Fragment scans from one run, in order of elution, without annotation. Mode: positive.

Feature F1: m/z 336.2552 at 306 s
strong (>30%): 100.076 178.159
medium (5-30%): 70.065 72.081 114.092 171.149 197.129 206.155 213.160 214.157

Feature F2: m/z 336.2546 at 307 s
strong (>30%): 100.076 178.160
medium (5-30%): 70.065 72.081 114.091 171.150 197.129 206.154 213.160 214.157

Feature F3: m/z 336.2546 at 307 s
strong (>30%): 100.076 178.159 197.130
medium (5-30%): 70.065 72.081 114.091 171.150 206.155 213.160 214.156

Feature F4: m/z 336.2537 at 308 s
strong (>30%): 100.076 178.160
medium (5-30%): 70.065 72.081 114.091 171.149 197.129 206.156 213.160 214.158

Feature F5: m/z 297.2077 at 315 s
strong (>30%): 79.054 107.085 114.091
medium (5-30%): 70.066 72.046 72.081 93.072 115.095 131.119 237.195

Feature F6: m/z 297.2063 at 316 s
strong (>30%): 79.054 107.088 114.092
medium (5-30%): 70.065 72.043 72.081 83.050 115.096 131.120 237.196

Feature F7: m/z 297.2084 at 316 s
strong (>30%): 79.053 107.086 114.092 131.119
medium (5-30%): 72.044 72.081 83.048 105.066 115.093 237.196

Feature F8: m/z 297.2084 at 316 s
strong (>30%): 79.054 107.085 114.091 131.120
medium (5-30%): 72.043 72.081 93.070 108.089 121.101 237.192

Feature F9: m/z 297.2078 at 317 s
strong (>30%): 79.054 107.086 114.091
medium (5-30%): 70.064 72.044 72.081 115.094 121.104 131.119 237.194

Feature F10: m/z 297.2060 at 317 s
strong (>30%): 79.054 107.086 114.092
medium (5-30%): 72.045 72.080 83.048 93.072 121.102 131.118 237.194

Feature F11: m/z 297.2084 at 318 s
strong (>30%): 79.054 114.091
medium (5-30%): 70.065 72.046 72.080 105.071 107.086 115.094 131.120 237.199

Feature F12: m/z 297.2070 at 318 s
strong (>30%): 114.092
medium (5-30%): 70.064 72.044 72.080 79.054 93.072 107.087 121.102 131.120 237.197

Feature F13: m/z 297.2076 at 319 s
strong (>30%): 79.054 107.087 114.091 131.118
medium (5-30%): 72.044 72.082 112.073 115.094 121.099 237.199

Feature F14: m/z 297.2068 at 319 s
strong (>30%): 79.053 107.086 114.092
medium (5-30%): 70.064 72.044 72.083 93.068 121.100 131.119 237.199

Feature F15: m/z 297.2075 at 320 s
strong (>30%): 79.055 107.085 114.091 131.119
medium (5-30%): 72.081 93.072 112.077 115.095 121.100 237.198

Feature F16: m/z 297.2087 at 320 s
strong (>30%): 79.054 107.086 114.092
medium (5-30%): 72.043 72.082 83.048 115.094 121.101 131.117 237.194

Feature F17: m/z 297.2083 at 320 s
strong (>30%): 107.086 114.091
medium (5-30%): 72.046 72.080 79.054 115.093 121.105 131.117 149.096 237.199

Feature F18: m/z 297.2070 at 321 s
strong (>30%): 79.054 107.086 114.091
medium (5-30%): 70.066 72.044 72.080 93.072 125.095 131.118 237.198

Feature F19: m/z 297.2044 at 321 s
strong (>30%): 79.055 107.086 114.091
medium (5-30%): 70.064 72.042 72.080 93.070 121.102 131.119 237.196

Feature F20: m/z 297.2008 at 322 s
strong (>30%): 79.053 107.086 114.092 131.117
medium (5-30%): 72.044 72.081 83.049 93.071 121.100 237.200

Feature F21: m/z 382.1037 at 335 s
strong (>30%): 158.060
medium (5-30%): 81.036 85.031 97.027 103.041 109.028 134.058 159.057 172.073 188.068

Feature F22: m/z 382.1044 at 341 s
strong (>30%): 158.061
medium (5-30%): 85.030 103.044 109.030 134.064 159.064 172.076 176.072 200.079
weak (<5%): 382.109

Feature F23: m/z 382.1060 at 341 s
strong (>30%): 158.060
medium (5-30%): 109.027 134.059 159.062 176.072 200.067
weak (<5%): 87.007 103.040 126.058 172.075

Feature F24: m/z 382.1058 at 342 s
strong (>30%): 158.061
medium (5-30%): 103.039 109.029 134.060 159.062 172.076 176.070 200.072
weak (<5%): 85.030 129.018

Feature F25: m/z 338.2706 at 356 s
strong (>30%): 100.076 180.175
medium (5-30%): 72.081 114.091 171.152 181.178 197.129 208.170 213.160 214.155

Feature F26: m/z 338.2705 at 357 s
strong (>30%): 100.076 180.175
medium (5-30%): 72.081 114.092 171.150 181.179 197.129 208.169 213.160 214.157

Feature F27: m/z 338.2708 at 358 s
strong (>30%): 100.076 180.175
medium (5-30%): 72.081 114.092 171.150 181.178 197.129 208.171 213.159 214.157

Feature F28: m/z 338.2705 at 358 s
strong (>30%): 100.076 180.175
medium (5-30%): 72.081 114.092 171.148 181.178 197.129 208.170 213.160 214.157

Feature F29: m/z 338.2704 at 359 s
strong (>30%): 100.076 180.175
medium (5-30%): 72.081 114.092 171.149 181.178 197.129 208.171 213.161 214.156

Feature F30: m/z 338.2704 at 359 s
strong (>30%): 100.076 180.175
medium (5-30%): 72.081 114.091 171.150 181.178 197.129 208.170 213.160 214.156

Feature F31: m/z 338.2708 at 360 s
strong (>30%): 100.076 180.175
medium (5-30%): 72.081 114.091 171.150 181.179 197.129 208.170 213.161 214.157

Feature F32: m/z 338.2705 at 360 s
strong (>30%): 100.076 180.175
medium (5-30%): 72.081 114.091 171.149 181.178 197.129 208.171 213.160 214.156

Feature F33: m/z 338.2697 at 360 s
strong (>30%): 100.076 180.175
medium (5-30%): 72.081 114.091 171.149 181.178 197.128 208.169 213.160 214.157

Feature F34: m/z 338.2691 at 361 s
strong (>30%): 100.076 180.175
medium (5-30%): 72.081 114.091 171.149 181.179 197.129 208.170 213.160 214.157

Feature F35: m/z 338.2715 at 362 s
strong (>30%): 100.076 180.175
medium (5-30%): 72.081 114.092 171.150 181.178 197.128 208.171 213.161 214.158

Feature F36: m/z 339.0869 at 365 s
strong (>30%): 100.076 180.175
medium (5-30%): 72.081 114.093 171.152 181.180 197.129 208.171 213.160 214.158

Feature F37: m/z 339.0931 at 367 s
strong (>30%): 100.076 180.175
medium (5-30%): 72.080 114.093 171.148 181.177 197.129 208.170 213.161 214.156

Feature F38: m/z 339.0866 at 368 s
strong (>30%): 100.077 180.176 197.128
medium (5-30%): 72.081 114.092 171.148 181.178 208.168 213.161 214.154

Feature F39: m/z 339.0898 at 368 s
strong (>30%): 100.076 180.174 197.130
medium (5-30%): 72.082 114.089 171.151 181.179 208.168 213.163 214.158

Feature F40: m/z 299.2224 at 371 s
strong (>30%): 109.100 114.092 131.118
medium (5-30%): 67.055 72.044 72.081 115.095 133.104 180.173 239.210

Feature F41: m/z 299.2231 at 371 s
strong (>30%): 114.091
medium (5-30%): 72.044 72.081 81.068 109.101 115.092 131.118 133.104 239.214
weak (<5%): 180.179

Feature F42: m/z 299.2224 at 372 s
strong (>30%): 114.092 131.119
medium (5-30%): 67.055 72.080 81.070 107.084 109.102 115.095 133.103 239.213

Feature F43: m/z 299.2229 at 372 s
strong (>30%): 114.092 131.119
medium (5-30%): 67.053 72.044 72.081 81.070 109.101 115.094 133.103 239.210

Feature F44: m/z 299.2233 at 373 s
strong (>30%): 109.102 114.091 131.118
medium (5-30%): 67.054 72.043 72.081 81.072 107.086 115.094 239.212

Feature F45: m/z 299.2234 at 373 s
strong (>30%): 114.092 131.118
medium (5-30%): 72.045 72.082 107.088 109.101 115.094 133.099 239.212
weak (<5%): 67.055

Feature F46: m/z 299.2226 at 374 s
strong (>30%): 114.092
medium (5-30%): 72.046 72.081 109.101 131.119 239.211
weak (<5%): 81.071 115.098 133.106 240.217

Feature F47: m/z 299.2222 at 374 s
strong (>30%): 114.092 131.118
medium (5-30%): 72.044 72.080 81.070 109.101 132.120 133.101 239.213 240.221

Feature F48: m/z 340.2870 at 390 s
strong (>30%): 100.077 182.192
medium (5-30%): 114.092 129.104 171.151 177.055 183.194 213.160 214.164 241.224

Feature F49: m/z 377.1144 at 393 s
strong (>30%): 163.040 179.067
medium (5-30%): 81.071 135.074 149.059 151.075 161.059 164.046 177.054 181.049

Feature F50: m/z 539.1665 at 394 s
strong (>30%): 163.039 179.072 181.050 197.081
medium (5-30%): 133.065 151.077 161.063 180.072 182.054 198.085

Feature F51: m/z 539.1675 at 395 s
strong (>30%): 163.041 179.071 181.051 197.081
medium (5-30%): 133.066 151.074 161.060 180.074 198.083
weak (<5%): 182.053

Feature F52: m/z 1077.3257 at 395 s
strong (>30%): 197.081 377.125
medium (5-30%): 163.040 179.071 181.049 341.117 359.113 378.129 521.157 539.173

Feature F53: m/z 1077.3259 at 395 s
strong (>30%): 197.081 377.122
medium (5-30%): 179.070 181.049 341.121 359.116 375.099 378.130 539.184 540.179

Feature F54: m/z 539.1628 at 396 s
strong (>30%): 163.039 179.071 181.051 197.081
medium (5-30%): 133.065 151.077 161.060 180.075
weak (<5%): 164.044 182.055

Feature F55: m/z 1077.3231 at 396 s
strong (>30%): 197.083 377.124
medium (5-30%): 163.040 179.070 181.050 341.119 359.116 360.120 378.126 539.170

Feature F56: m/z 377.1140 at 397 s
strong (>30%): 163.039 179.069
medium (5-30%): 81.070 109.065 133.067 151.075 161.058 164.041 181.049 197.085

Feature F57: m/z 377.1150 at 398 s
strong (>30%): 151.074 163.040 179.073 181.053
medium (5-30%): 81.069 133.065 135.083 161.062 164.042 197.082

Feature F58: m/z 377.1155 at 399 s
strong (>30%): 163.040 179.071 181.052
medium (5-30%): 81.070 109.065 133.063 151.076 161.062 164.042 197.080

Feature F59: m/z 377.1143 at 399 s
strong (>30%): 151.075 161.059 163.040 179.069 181.049
medium (5-30%): 81.070 133.065 135.077 164.038 197.081

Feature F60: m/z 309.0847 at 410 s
strong (>30%): 163.040
medium (5-30%): 89.037 111.048 135.042 147.044 150.104 164.044

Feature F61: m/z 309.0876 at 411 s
strong (>30%): 163.038
medium (5-30%): 111.043 135.045 145.026 145.096 147.048 164.042 165.042 309.090

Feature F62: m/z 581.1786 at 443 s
strong (>30%): 163.038
medium (5-30%): 151.091 164.044 179.071 181.049 325.095 326.095 383.127

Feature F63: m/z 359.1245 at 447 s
strong (>30%): 81.069 133.065 151.077 161.062 179.070
medium (5-30%): 93.069 109.065 134.065 180.079 197.082

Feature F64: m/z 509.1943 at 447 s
strong (>30%): 163.039
medium (5-30%): 164.043 185.118 307.081 325.089 326.088
weak (<5%): 100.056 307.129

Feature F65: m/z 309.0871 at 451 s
strong (>30%): 163.039
medium (5-30%): 135.045 145.028 164.041
weak (<5%): 83.047 93.068 117.032

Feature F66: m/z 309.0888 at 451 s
strong (>30%): 163.039
medium (5-30%): 117.033 135.048 145.027 149.098 164.045
weak (<5%): 79.057 111.047 121.103

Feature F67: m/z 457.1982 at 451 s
strong (>30%): 133.101 137.096 191.144
medium (5-30%): 115.062 134.105 135.083 149.136 173.134 192.149 215.112

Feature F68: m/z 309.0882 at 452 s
strong (>30%): 163.039
medium (5-30%): 93.069 117.033 135.042 145.030 149.096 164.043
weak (<5%): 83.049 111.042 146.034

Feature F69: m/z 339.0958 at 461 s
strong (>30%): 177.056
medium (5-30%): 69.034 145.027 147.041 178.059
weak (<5%): 85.033 146.040 289.146

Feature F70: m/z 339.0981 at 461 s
strong (>30%): 145.029 177.056
medium (5-30%): 97.029 117.035 178.057
weak (<5%): 69.047 127.041 135.109

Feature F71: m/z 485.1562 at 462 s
strong (>30%): 177.055
medium (5-30%): 71.049 85.030 129.054 178.057 339.106
weak (<5%): 127.043 145.028 179.079

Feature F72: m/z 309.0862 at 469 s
strong (>30%): 163.039
medium (5-30%): 117.030 135.045 145.027 164.041
weak (<5%): 91.086 146.031 188.067

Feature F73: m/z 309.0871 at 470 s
strong (>30%): 163.039
medium (5-30%): 117.033 135.046 145.030 164.043

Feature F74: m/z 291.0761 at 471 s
strong (>30%): 163.037
medium (5-30%): 83.047 89.038 117.034 135.044 145.030 164.051 217.059
weak (<5%): 136.053 165.076

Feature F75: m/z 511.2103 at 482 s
strong (>30%): 163.041
medium (5-30%): 81.073 123.118 164.041 169.122
weak (<5%): 127.055

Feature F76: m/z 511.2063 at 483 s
strong (>30%): 163.040
medium (5-30%): 123.116 164.042 169.123
weak (<5%): 95.087 170.124 331.181

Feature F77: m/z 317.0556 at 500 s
strong (>30%): 302.043
medium (5-30%): 133.126 303.049 304.041
weak (<5%): 119.082 121.098 131.087 161.099 173.131

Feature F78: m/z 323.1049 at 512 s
strong (>30%): 177.055
medium (5-30%): 99.044 145.028 163.037 178.062
weak (<5%): 89.038

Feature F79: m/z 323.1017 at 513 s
strong (>30%): 177.055
medium (5-30%): 145.030 163.039 178.058
weak (<5%): 85.029 117.027 135.047 137.069 231.171

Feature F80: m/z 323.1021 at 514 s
strong (>30%): 177.055
medium (5-30%): 111.042 145.029 178.058
weak (<5%): 83.048 117.035 149.104 179.055

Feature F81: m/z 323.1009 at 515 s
strong (>30%): 145.030 177.055
medium (5-30%): 83.046 85.027 117.032 149.062 161.102 161.132 163.035 178.059

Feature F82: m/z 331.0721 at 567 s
strong (>30%): 269.077 299.052 300.051 314.073 315.052 316.054 329.102
medium (5-30%): 285.068 286.063 296.065

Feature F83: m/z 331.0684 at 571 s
strong (>30%): 153.015 207.062 270.058 315.053 316.052
medium (5-30%): 185.118 207.095 217.119 249.223 287.058

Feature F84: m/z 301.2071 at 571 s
strong (>30%): 286.047
medium (5-30%): 168.007 287.045
weak (<5%): 159.116 287.099

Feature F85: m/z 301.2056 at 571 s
strong (>30%): 286.047
medium (5-30%): 287.052
weak (<5%): 95.083 131.089 133.101 143.080 145.098 159.118 168.005 258.044

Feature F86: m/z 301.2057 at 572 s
strong (>30%): 286.050
medium (5-30%): 91.056 119.084 131.085 133.108 143.085 158.112 168.008 186.138 287.048

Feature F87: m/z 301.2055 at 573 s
strong (>30%): 286.047
medium (5-30%): 95.085 131.085 133.100 143.087 145.101 159.118 168.004 186.140 287.051

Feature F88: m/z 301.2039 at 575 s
strong (>30%): 286.047
medium (5-30%): 69.073 95.083 131.086 133.108 145.099 158.108 159.117 186.139 287.050

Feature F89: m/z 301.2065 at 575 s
strong (>30%): 286.047
medium (5-30%): 81.070 95.085 131.085 133.101 143.083 158.107 159.116 187.151 287.049

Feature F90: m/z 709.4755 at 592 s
strong (>30%): 301.216
medium (5-30%): 302.220 319.225 320.232 337.237
weak (<5%): 289.223

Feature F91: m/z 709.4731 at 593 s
strong (>30%): 301.216
medium (5-30%): 302.220 319.225 337.232
weak (<5%): 320.234 337.293 338.237

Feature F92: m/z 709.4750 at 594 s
strong (>30%): 301.215
medium (5-30%): 302.220 319.229 337.239
weak (<5%): 131.082 303.219 338.240

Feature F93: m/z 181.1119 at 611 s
strong (>30%): 79.053 91.054 93.070 95.085 107.086 121.101 135.116
medium (5-30%): 77.037 81.068 105.071

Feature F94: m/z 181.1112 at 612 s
strong (>30%): 79.055 93.070 95.086 107.085 121.102 135.115
medium (5-30%): 81.069 119.087 121.065 163.114

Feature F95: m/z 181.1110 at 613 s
strong (>30%): 79.055 93.070 95.087 107.085 121.100 135.116 163.111
medium (5-30%): 81.069 91.054 145.100

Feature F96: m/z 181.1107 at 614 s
strong (>30%): 91.053 93.070 95.086 107.085 135.119
medium (5-30%): 79.054 81.070 105.070 121.101 145.099

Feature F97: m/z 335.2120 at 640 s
strong (>30%): 119.084 147.080 161.096 271.204 299.201
medium (5-30%): 153.128 173.096 201.131 272.209 317.214

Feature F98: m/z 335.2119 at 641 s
strong (>30%): 147.080 161.096 271.204 299.202
medium (5-30%): 119.086 153.128 159.080 173.097 201.127 272.208

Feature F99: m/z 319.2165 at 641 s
strong (>30%): 131.085 133.101 147.079 273.221 301.219
medium (5-30%): 95.087 145.102 161.094 245.226 255.207

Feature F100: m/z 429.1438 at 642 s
strong (>30%): 181.086
medium (5-30%): 165.053 173.060 179.034 182.095 203.072 231.063 233.081 399.140 429.150

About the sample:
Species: Eremophila lanceolata
Acquired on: micrOTOF-Q II
Material: leaf extract
Phylogenetic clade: h12
Setting: eremean
Dataset: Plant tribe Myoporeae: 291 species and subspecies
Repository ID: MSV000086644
